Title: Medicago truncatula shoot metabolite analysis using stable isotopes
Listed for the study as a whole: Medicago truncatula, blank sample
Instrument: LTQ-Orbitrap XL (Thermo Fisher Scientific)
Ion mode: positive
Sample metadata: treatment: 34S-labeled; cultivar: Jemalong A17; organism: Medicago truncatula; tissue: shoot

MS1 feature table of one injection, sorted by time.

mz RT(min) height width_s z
803.565 55.31 5.3e5 39 1
589.245 55.35 1.0e5 14 1
429.373 55.50 6.3e5 28 1
850.252 55.58 2.4e5 26 1
623.408 55.69 1.4e5 21 1
776.233 55.73 3.0e5 22 1
583.415 55.73 2.1e5 24 1
789.549 55.81 3.0e5 34 1
784.594 55.81 2.7e5 34 1
282.279 55.81 2.4e5 22 1
599.410 56.22 9.9e4 41 1
832.241 56.26 2.8e5 111 1
733.478 56.26 1.1e5 264 -
813.513 56.46 4.7e5 21 1
808.558 56.46 3.5e5 19 1
940.602 56.70 2.4e5 18 1
945.556 56.70 2.2e5 18 1
621.272 56.77 1.5e5 13 -
934.647 56.81 1.6e5 13 1
939.603 56.84 2.3e5 13 -
144.982 56.88 3.5e5 6 -
101.071 56.88 2.4e5 9 -
165.114 56.88 2.4e5 6 -
272.151 56.88 2.1e5 9 -
1121.624 56.88 1.8e5 9 1
125.107 56.88 1.7e5 11 -
146.980 56.88 1.5e5 6 -
717.445 56.88 1.3e5 9 -
130.159 56.88 9.9e4 11 -
125.082 56.92 1.6e5 11 -
